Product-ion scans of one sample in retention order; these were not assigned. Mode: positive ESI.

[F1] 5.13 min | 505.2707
-----
505.2696 [100]
311.1752 [50]
293.1649 [1]
190.0861 [2]
108.0811 [15]
-----

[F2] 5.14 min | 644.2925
-----
429.1908 [53]
413.1956 [22]
411.1800 [100]
399.1806 [14]
380.1613 [25]
358.1408 [45]
263.1274 [13]
261.1121 [17]
245.1173 [19]
233.1172 [10]
231.1015 [24]
219.1017 [28]
195.1014 [11]
181.0859 [88]
-----

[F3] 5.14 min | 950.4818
-----
950.4804 [10]
575.3073 [4]
535.2794 [8]
523.2806 [14]
497.2643 [4]
480.2384 [16]
466.2217 [5]
454.2226 [5]
440.2068 [16]
428.2066 [34]
329.1853 [5]
286.1445 [3]
234.1123 [16]
96.0812 [100]
-----

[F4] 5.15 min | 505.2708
-----
505.2698 [100]
311.1752 [50]
311.1458 [1]
293.1647 [1]
248.8371 [1]
190.0869 [2]
165.0902 [1]
108.0811 [14]
96.0814 [1]
53.8990 [1]
-----

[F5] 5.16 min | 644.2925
-----
429.1908 [61]
413.1956 [22]
411.1800 [100]
399.1801 [17]
380.1618 [25]
358.1410 [51]
263.1279 [10]
261.1122 [19]
245.1172 [20]
233.1174 [12]
231.1016 [25]
219.1015 [29]
195.1018 [11]
181.0859 [89]
-----

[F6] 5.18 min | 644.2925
-----
429.1899 [57]
413.1952 [12]
411.1803 [100]
399.1808 [21]
380.1609 [28]
359.1479 [9]
358.1412 [51]
263.1273 [9]
261.1118 [23]
249.1111 [9]
245.1171 [13]
231.1016 [25]
219.1015 [48]
181.0859 [77]
-----

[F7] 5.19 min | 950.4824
-----
950.4838 [10]
535.2794 [4]
523.2806 [26]
480.2382 [30]
466.2227 [8]
454.2238 [9]
440.2066 [29]
428.2068 [36]
329.1854 [12]
286.1437 [8]
272.1289 [4]
246.1134 [5]
234.1130 [18]
96.0812 [100]
-----

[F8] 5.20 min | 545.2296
-----
545.2282 [100]
488.1700 [12]
450.1548 [11]
351.1339 [55]
308.0909 [1]
294.0759 [49]
282.0760 [8]
256.0603 [46]
207.1020 [1]
207.0647 [1]
96.0812 [20]
70.0658 [7]
-----

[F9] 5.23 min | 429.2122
-----
429.2108 [100]
372.1520 [8]
332.1672 [21]
331.6606 [3]
250.1440 [5]
235.1181 [21]
234.1126 [12]
178.0578 [4]
177.0545 [6]
153.0965 [6]
97.0845 [31]
96.0812 [99]
71.0692 [4]
70.0658 [16]
-----

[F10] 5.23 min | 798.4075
-----
798.4053 [77]
636.3532 [13]
604.3110 [26]
579.2925 [4]
442.2588 [100]
424.2485 [8]
411.2191 [4]
385.2003 [11]
367.1905 [7]
215.0708 [4]
207.1008 [2]
189.0547 [2]
96.0812 [40]
70.0658 [28]
-----

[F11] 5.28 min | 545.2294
-----
545.2281 [100]
488.1706 [11]
450.1546 [10]
450.0922 [1]
351.1338 [55]
308.0927 [1]
294.0760 [49]
282.0760 [9]
256.0603 [48]
207.1023 [1]
96.0812 [21]
70.0658 [6]
-----

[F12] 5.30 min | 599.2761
-----
599.2744 [100]
542.2162 [9]
504.2025 [6]
405.1805 [76]
404.1681 [1]
391.1818 [1]
348.1229 [50]
347.1092 [2]
336.1237 [5]
310.1072 [52]
127.0391 [1]
126.1370 [1]
96.0812 [37]
70.0659 [5]
-----

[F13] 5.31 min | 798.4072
-----
798.4059 [80]
636.3517 [15]
604.3116 [23]
579.2958 [4]
442.2588 [100]
426.2635 [2]
424.2477 [7]
411.2170 [4]
385.2010 [11]
367.1898 [6]
215.0696 [3]
207.1021 [3]
96.0812 [40]
70.0658 [23]
-----

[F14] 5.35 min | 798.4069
-----
798.4070 [80]
646.9745 [4]
636.3517 [15]
604.3109 [23]
579.2955 [6]
442.2585 [100]
424.2500 [6]
385.2018 [13]
367.1917 [6]
264.8718 [4]
207.0637 [4]
120.8717 [4]
96.0812 [49]
70.0659 [30]
-----

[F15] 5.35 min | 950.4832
-----
745.8517 [3]
718.6070 [3]
531.1334 [3]
523.2811 [5]
480.2372 [12]
440.2061 [10]
428.2068 [100]
425.8108 [3]
286.1424 [4]
260.1284 [3]
234.1123 [54]
224.9281 [3]
96.0813 [20]
70.0658 [10]
-----

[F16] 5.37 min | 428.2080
-----
428.2066 [46]
371.1490 [6]
331.1588 [4]
234.1124 [100]
207.1013 [3]
203.0706 [8]
195.1013 [1]
177.8486 [1]
177.0546 [30]
175.0399 [1]
96.0812 [31]
70.0658 [43]
-----

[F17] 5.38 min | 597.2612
-----
597.2590 [100]
540.2015 [12]
502.1858 [9]
403.1652 [19]
346.1072 [22]
308.0916 [14]
96.0811 [3]
-----

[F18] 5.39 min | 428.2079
-----
428.2068 [94]
371.1484 [9]
331.6615 [5]
331.1599 [20]
287.1840 [1]
260.1272 [2]
234.1124 [100]
207.1014 [3]
203.0698 [2]
195.1026 [1]
177.0547 [36]
165.0548 [2]
96.0812 [13]
70.0658 [62]
-----

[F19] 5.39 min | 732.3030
-----
732.3009 [40]
552.2219 [25]
414.1896 [34]
372.1457 [15]
371.1474 [53]
345.1331 [24]
331.1181 [51]
234.1129 [18]
193.0860 [31]
191.0704 [100]
181.0864 [33]
165.0546 [19]
151.0390 [30]
96.0814 [22]
-----

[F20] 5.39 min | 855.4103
-----
855.4114 [18]
798.3491 [12]
661.3203 [7]
604.2568 [11]
480.2383 [29]
454.2231 [9]
440.2065 [75]
428.2045 [6]
359.1522 [11]
286.1450 [15]
246.1125 [38]
207.1018 [6]
96.0812 [100]
70.0662 [10]
-----

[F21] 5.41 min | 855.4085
-----
855.4031 [25]
798.3487 [10]
661.3094 [7]
604.2527 [7]
480.2372 [39]
454.2203 [11]
440.2062 [97]
428.2061 [11]
359.1493 [10]
286.1436 [12]
246.1123 [42]
177.0549 [8]
96.0812 [100]
70.0658 [10]
-----

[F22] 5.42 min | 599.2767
-----
599.2736 [100]
565.1938 [5]
542.2155 [8]
531.3596 [5]
504.2006 [6]
405.1809 [65]
348.1228 [42]
310.1068 [35]
293.7313 [4]
252.1911 [4]
194.1514 [4]
179.9208 [4]
96.0812 [22]
70.0660 [4]
-----

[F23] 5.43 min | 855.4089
-----
855.4059 [17]
661.3113 [19]
604.2535 [9]
480.2383 [37]
454.2238 [13]
440.2069 [100]
428.2072 [25]
359.1484 [12]
260.1294 [7]
246.1127 [32]
234.1123 [23]
177.0547 [7]
165.0548 [6]
96.0813 [41]
-----

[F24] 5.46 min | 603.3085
-----
603.3064 [100]
546.2488 [22]
508.2333 [11]
499.2729 [2]
409.2131 [5]
352.1538 [37]
314.1384 [7]
155.1041 [2]
115.9210 [2]
109.1001 [2]
96.0811 [3]
64.0113 [1]
50.9344 [1]
-----

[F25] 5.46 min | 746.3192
-----
746.3153 [27]
566.2402 [13]
509.1814 [18]
414.1906 [27]
371.1492 [48]
359.1480 [17]
331.1174 [53]
315.0861 [18]
234.1126 [15]
193.0862 [22]
191.0702 [100]
181.0858 [25]
151.0393 [36]
96.0812 [15]
-----

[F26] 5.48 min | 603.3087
-----
603.3068 [100]
546.2468 [27]
508.2311 [14]
482.9615 [3]
409.2135 [4]
352.1545 [39]
332.7383 [3]
314.1396 [4]
184.0803 [3]
96.0815 [4]
84.0768 [3]
-----

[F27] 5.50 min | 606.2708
-----
606.2668 [20]
489.9370 [3]
431.9454 [3]
426.1909 [78]
394.0080 [4]
369.1341 [7]
317.2588 [4]
293.6875 [4]
250.1071 [12]
246.1124 [100]
215.0695 [4]
131.0724 [3]
96.0811 [35]
70.0659 [19]
-----

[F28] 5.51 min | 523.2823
-----
523.2786 [100]
506.3047 [1]
467.0476 [1]
466.2263 [8]
428.2039 [3]
329.1859 [85]
298.1429 [4]
272.1269 [9]
262.1430 [4]
260.1282 [3]
234.1115 [2]
207.1000 [2]
207.0658 [1]
96.0812 [74]
-----

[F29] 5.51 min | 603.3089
-----
603.3068 [100]
546.2480 [28]
508.2331 [11]
409.2129 [5]
352.1545 [42]
352.1114 [2]
314.1393 [6]
96.0812 [2]
-----

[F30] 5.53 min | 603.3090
-----
603.3065 [100]
546.2493 [32]
508.2328 [17]
409.2133 [6]
352.1541 [53]
95.9981 [3]
63.0454 [3]
53.9203 [3]
-----

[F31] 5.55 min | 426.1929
-----
426.1912 [47]
369.1338 [17]
279.7139 [1]
128.9685 [1]
113.8637 [2]
96.0812 [100]
94.0654 [2]
77.0694 [1]
70.0658 [32]
55.9971 [1]
-----

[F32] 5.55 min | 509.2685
-----
509.2652 [84]
507.5221 [5]
463.1842 [6]
452.2057 [10]
349.1536 [13]
331.1435 [8]
329.1861 [100]
298.1445 [7]
278.9952 [5]
272.1269 [9]
207.0656 [6]
103.9573 [5]
96.0813 [88]
70.0659 [21]
-----

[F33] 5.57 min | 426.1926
-----
426.1913 [62]
369.1333 [19]
302.7434 [3]
192.1248 [2]
189.0552 [3]
186.8163 [3]
103.1373 [2]
96.0813 [100]
78.0602 [2]
70.0658 [55]
-----

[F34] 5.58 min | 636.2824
-----
636.2788 [18]
442.1864 [84]
440.2046 [8]
385.1278 [15]
293.1593 [6]
289.2287 [6]
268.2108 [6]
246.1124 [100]
215.0683 [8]
96.0812 [75]
70.0658 [21]
-----

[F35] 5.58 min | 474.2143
-----
474.2124 [47]
456.2018 [59]
389.2148 [1]
387.9108 [1]
280.1180 [92]
262.1074 [100]
231.0656 [2]
-----

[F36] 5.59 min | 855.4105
-----
855.4109 [26]
798.3485 [8]
675.2718 [8]
523.2813 [9]
480.2368 [30]
454.2198 [12]
440.2071 [100]
428.2069 [20]
388.9230 [7]
246.1122 [36]
234.1112 [8]
207.0647 [12]
96.0812 [59]
70.0659 [8]
-----

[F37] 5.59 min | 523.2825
-----
523.2803 [69]
466.2203 [8]
329.1858 [96]
298.1436 [6]
272.1287 [14]
185.0776 [2]
184.0728 [3]
96.0812 [100]
70.0659 [19]
-----

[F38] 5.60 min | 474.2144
-----
474.2126 [43]
456.2013 [51]
400.2109 [5]
398.1929 [4]
375.0996 [2]
280.1180 [80]
262.1357 [5]
262.1073 [100]
96.0813 [4]
78.0995 [2]
-----

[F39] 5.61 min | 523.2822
-----
523.2798 [62]
466.2242 [10]
357.1391 [2]
329.1860 [81]
298.1447 [3]
272.1276 [11]
260.1285 [4]
207.0659 [2]
184.0731 [2]
96.0813 [100]
75.9793 [2]
70.0658 [20]
-----

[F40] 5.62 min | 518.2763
-----
518.2758 [37]
429.6806 [3]
418.1858 [100]
400.1745 [13]
382.1666 [3]
374.1962 [23]
207.1017 [34]
180.1017 [5]
176.0834 [4]
146.1236 [3]
133.9861 [3]
105.1050 [3]
100.0743 [3]
96.0815 [4]
-----

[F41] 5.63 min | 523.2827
-----
523.2784 [60]
466.2240 [11]
361.0918 [6]
356.4090 [2]
329.1857 [90]
298.1448 [5]
272.1284 [11]
260.1284 [3]
255.7665 [2]
207.1022 [4]
184.0730 [3]
135.0705 [2]
96.0812 [100]
70.0659 [19]
-----

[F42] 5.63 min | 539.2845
-----
539.2804 [69]
377.2295 [100]
164.0706 [9]
96.0810 [24]
70.0658 [8]
64.9473 [3]
-----

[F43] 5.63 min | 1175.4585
-----
789.3322 [30]
753.3113 [25]
725.3162 [57]
654.2653 [24]
636.2563 [100]
624.2563 [50]
618.2432 [41]
606.2451 [25]
600.2341 [24]
594.2468 [49]
471.1771 [38]
453.1660 [30]
341.1493 [25]
207.0650 [74]
-----

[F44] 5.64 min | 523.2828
-----
523.2800 [59]
487.2850 [2]
466.2233 [7]
386.8422 [2]
379.6892 [2]
329.1858 [86]
298.1441 [4]
272.1280 [10]
262.1437 [3]
184.0734 [4]
145.0547 [2]
118.8545 [2]
96.0812 [100]
70.0658 [20]
-----

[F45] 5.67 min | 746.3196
-----
746.3163 [29]
566.2382 [28]
509.1812 [18]
414.1906 [28]
371.1493 [51]
359.1496 [25]
331.1176 [65]
234.1126 [20]
193.0859 [18]
191.0702 [100]
181.0859 [36]
165.0546 [19]
151.0391 [30]
96.0812 [15]
-----

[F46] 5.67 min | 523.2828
-----
523.2808 [63]
466.2240 [10]
416.7184 [3]
329.1859 [91]
298.1436 [5]
272.1286 [10]
260.1277 [3]
207.1028 [3]
207.0650 [2]
184.0731 [4]
96.0812 [100]
70.0659 [21]
-----

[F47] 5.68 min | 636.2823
-----
636.2807 [22]
604.8281 [5]
597.2524 [4]
532.1722 [4]
442.2471 [6]
442.1860 [95]
440.2073 [9]
411.1414 [7]
385.1282 [11]
246.1124 [100]
229.2483 [4]
215.0701 [10]
96.0813 [66]
70.0658 [22]
-----

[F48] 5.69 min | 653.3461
-----
579.2757 [10]
521.2643 [100]
520.2584 [7]
459.2492 [7]
395.1484 [13]
324.9587 [5]
96.0812 [69]
95.9442 [5]
70.0658 [29]
70.0625 [5]
-----

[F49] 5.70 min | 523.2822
-----
523.2766 [100]
466.2230 [8]
440.0222 [2]
363.7384 [2]
329.1860 [90]
298.1436 [5]
272.1282 [11]
262.1441 [2]
260.1281 [2]
207.1004 [2]
184.0727 [4]
136.9479 [2]
111.9602 [2]
96.0812 [83]
-----

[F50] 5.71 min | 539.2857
-----
539.2829 [60]
383.2900 [2]
377.2295 [100]
222.1351 [2]
205.1199 [3]
139.9672 [2]
96.0810 [3]
73.0911 [2]
-----

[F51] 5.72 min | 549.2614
-----
549.2580 [18]
355.1651 [100]
296.9270 [3]
281.1287 [11]
207.0643 [5]
181.1264 [2]
181.0495 [12]
172.9240 [2]
103.0905 [2]
103.0362 [2]
64.0060 [2]
-----

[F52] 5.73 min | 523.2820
-----
523.2798 [50]
466.2228 [8]
329.1857 [89]
298.1440 [6]
272.1286 [11]
184.0734 [8]
96.0812 [100]
82.8767 [2]
70.0658 [17]
-----

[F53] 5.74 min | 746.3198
-----
746.3180 [29]
566.2394 [18]
509.1841 [13]
414.1915 [22]
371.1497 [44]
359.1505 [18]
331.1172 [58]
234.1125 [21]
193.0866 [19]
191.0703 [100]
181.0857 [22]
165.0554 [12]
151.0390 [36]
96.0815 [12]
-----

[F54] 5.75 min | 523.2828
-----
523.2802 [71]
466.2253 [11]
457.7899 [3]
366.9231 [3]
353.7179 [3]
329.1860 [99]
298.1443 [7]
272.1278 [13]
260.1299 [3]
207.1014 [3]
184.0741 [9]
153.9935 [3]
96.0812 [100]
70.0660 [22]
-----

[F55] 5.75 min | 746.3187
-----
746.3146 [29]
566.2363 [21]
509.1790 [13]
414.1913 [26]
371.1492 [41]
359.1482 [18]
331.1170 [56]
234.1116 [17]
193.0861 [20]
191.0702 [100]
181.0860 [23]
165.0546 [16]
151.0390 [32]
96.0814 [15]
-----

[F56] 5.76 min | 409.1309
-----
221.1537 [5]
217.0501 [3]
216.0746 [24]
216.0428 [100]
215.0677 [67]
185.0574 [6]
184.0497 [10]
165.0918 [2]
154.0600 [2]
153.0523 [12]
147.1158 [2]
145.1013 [2]
95.0496 [2]
89.9898 [2]
-----

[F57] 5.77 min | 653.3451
-----
521.2654 [71]
459.2563 [5]
411.4973 [4]
397.1844 [4]
395.1495 [15]
345.2770 [4]
343.4122 [4]
260.3139 [4]
216.2629 [4]
207.0994 [5]
96.0813 [100]
70.0659 [21]
56.0842 [3]
-----

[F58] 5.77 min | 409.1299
-----
315.8635 [5]
221.1538 [12]
216.0749 [25]
216.0429 [100]
215.0681 [69]
199.1501 [4]
185.0577 [6]
184.0492 [10]
175.1115 [7]
153.0521 [9]
147.0811 [4]
147.0436 [5]
105.0706 [5]
95.0859 [5]
-----

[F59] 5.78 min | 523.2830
-----
523.2812 [58]
466.2234 [8]
361.2007 [4]
329.1859 [89]
298.1459 [6]
272.1291 [11]
260.1279 [5]
207.1017 [4]
184.0733 [9]
175.0388 [3]
165.0969 [3]
96.0812 [100]
70.0658 [20]
-----

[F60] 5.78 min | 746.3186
-----
746.3154 [42]
566.2391 [30]
509.1786 [22]
414.1906 [31]
371.1484 [55]
359.1496 [24]
331.1167 [57]
234.1116 [24]
207.1022 [14]
193.0860 [23]
191.0700 [100]
181.0861 [35]
165.0551 [15]
151.0391 [39]
-----

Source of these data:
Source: Areca catechu
Acquired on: Orbitrap Fusion
Setting: botanical garden, adult live plants
Material: leaf
Dataset: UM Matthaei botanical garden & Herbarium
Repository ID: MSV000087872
